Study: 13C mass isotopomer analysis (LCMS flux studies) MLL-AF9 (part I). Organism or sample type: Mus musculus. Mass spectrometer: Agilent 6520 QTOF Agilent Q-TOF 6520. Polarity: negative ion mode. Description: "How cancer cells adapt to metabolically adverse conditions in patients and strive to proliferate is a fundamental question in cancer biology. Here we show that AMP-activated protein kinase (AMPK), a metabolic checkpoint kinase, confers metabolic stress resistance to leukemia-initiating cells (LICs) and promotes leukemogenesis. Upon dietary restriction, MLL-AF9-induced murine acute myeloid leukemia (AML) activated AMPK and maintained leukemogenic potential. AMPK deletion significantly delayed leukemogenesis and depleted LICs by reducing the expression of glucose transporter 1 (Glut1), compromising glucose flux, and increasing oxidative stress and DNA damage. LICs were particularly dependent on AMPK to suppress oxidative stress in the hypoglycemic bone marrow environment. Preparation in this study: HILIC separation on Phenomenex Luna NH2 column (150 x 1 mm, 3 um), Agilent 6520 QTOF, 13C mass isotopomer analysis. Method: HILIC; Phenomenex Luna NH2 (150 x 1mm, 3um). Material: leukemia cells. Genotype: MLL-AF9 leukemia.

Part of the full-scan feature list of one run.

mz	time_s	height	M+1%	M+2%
345.086	1634	3.1e3	-	-
313.087	1634	1.4e3	-	-
457.064	1634	1.3e3	-	-
570.104	1634	1.2e3	-	-
499.274	1635	1.2e3	-	-
483.134	1636	3.6e3	45	-
517.262	1636	2.1e3	-	-
649.208	1636	1.9e3	-	-
470.753	1636	1.4e3	-	-
456.236	1636	1.3e3	-	-
665.326	1637	1.4e3	-	-
649.466	1637	1.4e3	-	-
550.087	1637	1.1e3	-	-
537.039	1638	2.0e3	-	-
371.084	1638	1.7e3	-	-
471.105	1638	1.3e3	-	-
504.092	1638	1.3e3	-	-
525.133	1639	4.2e3	39	-
966.518	1639	3.0e3	-	-
623.086	1639	1.8e3	54	62
493.107	1640	1.4e3	-	-
371.088	1640	1.2e3	-	-
343.086	1641	2.7e3	34	-
236.176	1641	1.2e3	-	-
957.999	1642	3.2e3	-	-
957.250	1642	2.8e3	-	-
959.249	1642	1.6e3	51	-
978.513	1642	1.4e3	83	-
941.514	1643	3.9e3	46	-
810.526	1643	3.2e3	54	-
457.074	1643	1.5e3	-	-
897.283	1644	3.9e3	70	44
917.511	1644	1.5e3	63	-
470.758	1644	1.3e3	-	-
569.095	1645	3.1e3	44	25
957.507	1645	2.5e3	79	-
958.249	1645	2.4e3	-	-
577.127	1645	2.2e3	-	-
471.759	1645	2.2e3	-	-
452.161	1645	1.7e3	-	-
